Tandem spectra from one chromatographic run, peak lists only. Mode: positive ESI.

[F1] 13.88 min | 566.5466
strong (>30%): 262.2493 264.2651 265.2743 284.2921 548.5355 549.5380
medium (5-30%): 240.2655 252.2688 254.2741 255.2801 266.2794 282.2735 283.2805 302.3048

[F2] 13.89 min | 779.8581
strong (>30%): 108.0862 273.1836 379.2455 721.8004 779.8539
medium (5-30%): 117.0918 166.1305 175.1357 186.1249 195.1469 437.7793 499.0170 665.4196 777.5731

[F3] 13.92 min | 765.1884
strong (>30%): 765.1830
medium (5-30%): 115.0742 117.0936 157.1233 215.1801 367.2878 385.2454 439.2004 445.3109 446.2969 563.3634 681.4362 751.4150 763.5320

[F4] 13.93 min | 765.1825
strong (>30%): 765.1782
medium (5-30%): 186.1209 233.1754 410.2584 447.2969 464.2812 465.2857 480.2737 525.8488 654.7994 662.4300 719.5153 762.6196 763.5436

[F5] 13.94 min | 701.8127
strong (>30%): 108.0908 117.0870 175.1302 227.1849 331.2026 344.1870 419.2726 447.2941 448.2958 505.3209 554.3828 621.4207 639.6458 699.4705

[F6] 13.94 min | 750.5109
strong (>30%): 750.5052
medium (5-30%): 131.0647 175.1328 177.1088 331.2071 388.7456 391.2197 534.3381 551.7197 563.0952 600.4072 747.0789 747.9982 748.4962

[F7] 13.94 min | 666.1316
strong (>30%): 233.1810 313.1966 351.2230 371.2398 380.7406 408.2509 438.2825 439.2880 447.2904 563.3787 621.4125 663.1082 663.6969 663.9430

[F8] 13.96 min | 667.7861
strong (>30%): 667.7859
medium (5-30%): 467.3067
weak (<5%): 175.1290 244.1648 380.2460 389.2454 438.2789 496.3302 525.3471 545.3666 545.8655 563.3710 622.0261 623.0115

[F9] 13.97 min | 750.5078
strong (>30%): 750.5051
medium (5-30%): 115.0730 117.0921 417.2622 424.2669 429.2805 431.2809 504.8269 505.3333 592.3831 620.4008 621.4036
weak (<5%): 603.4194 736.0880

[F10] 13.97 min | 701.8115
strong (>30%): 701.8087
medium (5-30%): 117.0901 137.1066 175.1333 186.1192 195.0080 373.2564 447.2925 448.2991 487.3181 491.3100 698.6817 699.9592 700.2129

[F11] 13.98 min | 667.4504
strong (>30%): 667.4518
weak (<5%): 117.0913 175.1330 186.1227 380.2419 389.2563 409.2643 438.7840 447.2902 467.3119 525.3391 525.8576 622.4268 651.5240

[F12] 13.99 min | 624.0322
strong (>30%): 622.0286
medium (5-30%): 540.0043
weak (<5%): 477.9882 558.0148

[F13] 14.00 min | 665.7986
strong (>30%): 175.1321 371.2399 380.2465 409.2600 438.2845 439.2995 447.2956 525.3571 563.3795 621.4186 622.4000 663.4432 663.7596 664.1910

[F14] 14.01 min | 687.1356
strong (>30%): 687.1309
medium (5-30%): 108.0852 115.0785 117.0926 157.1175 166.1247 175.1305 186.1218 196.0042 351.2195 447.2848 505.3224 621.4261 667.4361

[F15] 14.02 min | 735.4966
strong (>30%): 735.4956
medium (5-30%): 115.0755 175.1338 186.1264 309.2305 351.2210 353.2013 371.2379 391.2431 409.2716 463.2843 728.7792 733.2422 733.4991

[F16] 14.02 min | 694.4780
strong (>30%): 351.2191 371.2409 373.2305 389.2391 416.3115 431.2914 438.7821 447.2933 458.8006 467.3066 496.3274 554.3682 603.4113 692.4661

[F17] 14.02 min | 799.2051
strong (>30%): 799.2015
medium (5-30%): 215.1489 389.2325 413.2445 420.1713 439.2590 446.8664 489.3065 518.3445 621.4110 660.1733 694.4588 742.0939 755.2227

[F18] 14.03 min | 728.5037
strong (>30%): 344.2130 380.7363 402.7567 409.2677 424.2747 460.3042 475.3048 477.2885 725.7141 725.9815 726.1409 726.4891 726.8258 728.4973

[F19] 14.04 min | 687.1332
strong (>30%): 687.1317
medium (5-30%): 108.0883 467.3005 496.8289 678.4511 679.4531 685.4517
weak (<5%): 175.1346 186.1272 257.2268 409.2639 409.7627 484.3314 621.4094

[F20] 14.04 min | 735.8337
strong (>30%): 735.8325
medium (5-30%): 108.0850 215.1459 231.1649 233.1772 438.2870 467.3058 511.3259 563.3752 733.4847
weak (<5%): 447.2882 453.2820 540.3449 734.1823

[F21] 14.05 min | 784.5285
strong (>30%): 784.5322
medium (5-30%): 233.1754 281.1621 377.2232 379.2535 409.0155 410.2772 439.2757 447.2934 686.4577 719.9893 742.9887 782.2247 782.3223

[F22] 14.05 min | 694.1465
strong (>30%): 175.1287 179.1111 389.2503 402.2500 409.2627 416.3098 433.2702 447.2912 467.3023 518.3419 525.3471 691.4430 692.1167 692.4704

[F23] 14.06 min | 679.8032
strong (>30%): 215.1439 321.1942 380.2473 380.7444 409.2621 438.2890 438.7887 447.2899 467.3048 495.3156 496.3354 505.3332 525.3463 677.7853

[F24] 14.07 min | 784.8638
strong (>30%): 784.8625
medium (5-30%): 117.0951 186.1221 233.1701 264.2742 331.2009 339.2683 410.2424 449.2763 492.3162 502.2555 538.2281 622.4283 727.1252

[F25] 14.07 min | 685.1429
strong (>30%): 186.1252 351.2157 380.2458 389.2480 409.2710 438.7846 447.2953 621.3970 679.4505 682.1323 682.4567 682.5558 682.7988 683.5504

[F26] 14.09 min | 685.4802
strong (>30%): 175.1312 389.2486 409.2661 409.7640 438.2844 447.2924 467.3058 563.3737 603.9221 621.4124 679.4577 681.5652 682.1314 682.7935

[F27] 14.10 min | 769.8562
strong (>30%): 769.8505
medium (5-30%): 108.0859 186.1263 389.2559 427.3035 475.2986 488.2785 533.3495 627.5978 717.1562 749.8612 767.4854 767.7825 768.3062

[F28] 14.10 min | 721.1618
strong (>30%): 721.1558
medium (5-30%): 117.0931 233.1753 271.1317 285.2379 402.7527 487.3070 496.3401 511.3344 590.0941 667.4491 675.4806 717.4847 719.5831

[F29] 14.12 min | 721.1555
strong (>30%): 721.1539
medium (5-30%): 157.0992 175.1298 331.1610 331.2164 389.2400 410.2598 429.2821 468.2871 496.3134 525.3367 525.8477 701.4803 719.6443

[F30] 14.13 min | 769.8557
strong (>30%): 769.8527
medium (5-30%): 115.0731 117.0864 325.1799 347.2029 388.2331 427.3077 460.2852 463.2875 488.2759 505.3359 553.8629 680.4589 764.9067

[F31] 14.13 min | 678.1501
strong (>30%): 186.1198 331.2054 351.2203 371.2431 380.2407 389.2457 409.2645 438.2854 447.2909 467.3066 467.8064 496.3283 505.3208 563.3710

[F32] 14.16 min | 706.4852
strong (>30%): 706.4832
medium (5-30%): 108.0854 117.0983 137.1044 157.1051 175.1344 313.2790 371.2348 389.2526 409.2661 505.3297 621.4257 687.4713 703.1287

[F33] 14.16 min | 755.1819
strong (>30%): 755.1745
medium (5-30%): 147.1123 175.1490 381.2442 409.2697 454.9464 514.6717 689.9660 702.4763 703.4453 721.2791 737.4978 746.7744 753.5140

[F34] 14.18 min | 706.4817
strong (>30%): 706.4784
medium (5-30%): 108.0856 117.0889 157.1208 175.1348 313.2099 332.2231 389.2462 438.7879 467.3008 511.8269 563.3973 679.4502 687.1380

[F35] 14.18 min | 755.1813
strong (>30%): 755.1776
medium (5-30%): 133.0813 175.1305 357.8980 373.2199 438.2809 468.3303 585.4980 605.4017 632.3856 683.4524 689.4279 701.4643 752.8687

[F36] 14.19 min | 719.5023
strong (>30%): 175.1292 244.1588 351.7345 409.2604 447.2903 491.3129 510.3331 554.3738 563.3777 590.8875 679.4563 716.4853 717.1389 717.4972

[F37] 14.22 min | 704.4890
strong (>30%): 108.0861 175.1334 186.1217 409.2639 409.7657 438.2902 467.3012 467.8024 496.8179 505.3285 701.4742 701.7986 702.1345 702.4623

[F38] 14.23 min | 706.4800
strong (>30%): 706.4796
medium (5-30%): 496.3256
weak (<5%): 108.0848 117.0924 380.2434 389.2505 438.2899 447.2908 505.3273 525.3480 621.4161 679.4615 680.4592 703.7036

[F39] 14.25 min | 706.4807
strong (>30%): 706.4797
medium (5-30%): 438.2855 703.9571
weak (<5%): 117.0892 157.0990 331.2062 389.2497 409.7654 447.2920 487.3274 496.3360 505.3335 554.8600 703.7078

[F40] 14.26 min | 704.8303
strong (>30%): 342.7174 389.2532 400.2674 409.2629 438.2845 447.2872 466.7898 467.3030 505.3225 525.8497 621.4136 701.4775 701.8109 702.4802

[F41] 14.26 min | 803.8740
strong (>30%): 803.8723
medium (5-30%): 148.0069 364.2356 452.7759 490.3065 555.3698 671.4467 703.4616 768.3290 768.9194 769.1126 784.7893 788.9260 800.5308

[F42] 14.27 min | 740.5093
strong (>30%): 740.4983
medium (5-30%): 414.0016 419.2499 447.3031 454.2890 496.3303 583.3828 621.4030 686.7957 687.4636 735.4745 738.4690 738.5115 738.7474

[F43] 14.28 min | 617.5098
strong (>30%): 321.2381 540.0062 617.5091
medium (5-30%): 287.9436 322.2433 323.2544 331.9510 393.9711 413.9752 455.9886 475.9946 477.9853 558.0201 615.4862

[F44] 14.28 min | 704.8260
strong (>30%): 175.1325 331.2107 380.2509 389.2456 409.2659 409.7685 438.2829 447.2922 467.3095 505.3311 525.3542 701.4818 701.6808 702.4729

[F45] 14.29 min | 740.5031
strong (>30%): 740.5038
medium (5-30%): 108.0887 146.1148 177.1141 419.2602 489.3276 495.3213 527.3187 554.3647 628.7557 687.1453 727.8777 737.4960 738.5102

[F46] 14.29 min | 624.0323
strong (>30%): 622.0287
medium (5-30%): 477.9888 540.0056

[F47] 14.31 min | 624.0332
strong (>30%): 622.0287
medium (5-30%): 540.0045
weak (<5%): 477.9885 558.0148

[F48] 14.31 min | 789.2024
strong (>30%): 789.1970
medium (5-30%): 132.1000 148.0022 204.1480 215.1622 446.2822 514.3201 707.4740 724.4880 737.4791 785.5258 785.8716 787.3016 787.5285

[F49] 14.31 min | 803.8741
strong (>30%): 803.8790
medium (5-30%): 391.9191 431.2819 662.9431 706.4595 733.2567 747.5748 762.2952 762.5016 771.5212 771.9304 799.4705 800.5626 802.0298

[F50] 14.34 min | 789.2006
strong (>30%): 789.1963
medium (5-30%): 233.1695 409.7681 429.2748 486.2494 503.8173 518.8208 533.6766 682.9795 741.4603 769.9245 785.9681 786.0151 787.0549

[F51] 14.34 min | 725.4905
strong (>30%): 725.4946
medium (5-30%): 117.0956 175.1337 215.1461 221.1385 389.2526 438.2837 447.2900 467.2968 505.3315 563.3644 706.1442 721.8268 722.1498

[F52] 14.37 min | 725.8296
strong (>30%): 725.8254
medium (5-30%): 117.0906 157.1050 375.2453 380.2461 409.2629 438.2839 467.3070 496.3225 525.8658 563.3854 680.9733 706.1366 706.4827

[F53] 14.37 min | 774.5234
strong (>30%): 774.5261
medium (5-30%): 366.2254 467.3048 505.3248 529.3406 562.1045 659.1157 721.1386 737.4944 741.5199 746.4631 769.9466 772.8430 773.0132

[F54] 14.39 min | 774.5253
strong (>30%): 774.5260
medium (5-30%): 101.0838 117.0896 153.0466 164.0970 361.2113 381.2332 415.7613 568.8678 569.3742 575.3417 770.8549 771.0132 772.3345

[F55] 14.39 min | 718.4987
strong (>30%): 117.0916 186.1242 206.1368 409.2678 438.2886 438.7947 467.3141 496.3267 496.8233 525.3403 612.4055 680.4517 716.1403 716.8268

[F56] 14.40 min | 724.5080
strong (>30%): 177.1146 186.1219 351.2288 447.2896 467.3046 496.8330 525.3508 617.0339 621.4060 667.7973 680.4729 720.8264 721.5051 721.8654

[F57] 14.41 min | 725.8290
strong (>30%): 725.8262
medium (5-30%): 496.3258 724.2838
weak (<5%): 186.1239 409.2638 438.2901 467.3133 467.8032 516.3356 563.3844 567.3208 679.4633 680.4709 706.1486

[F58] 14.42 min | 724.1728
strong (>30%): 331.2090 380.2433 389.2555 438.2874 447.2921 496.3250 505.3275 505.3437 525.3399 668.4711 720.8155 721.1516 721.4758 721.9875

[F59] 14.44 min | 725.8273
strong (>30%): 725.8257
medium (5-30%): 525.3518
weak (<5%): 117.0904 175.1308 380.2445 389.2491 438.2859 496.3233 505.3274 524.3328 554.8723 563.3737 679.4647 723.0418

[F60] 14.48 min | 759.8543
strong (>30%): 759.8492
medium (5-30%): 233.1709 255.1502 352.2240 389.2524 491.3210 505.3265 654.4492 696.8795 703.3725 704.1274 706.1436 706.4832 733.6721

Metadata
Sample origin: Homo sapiens
Acquired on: maXis
Method: aqueous extract, maXis
Material: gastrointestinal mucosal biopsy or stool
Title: Human dataset
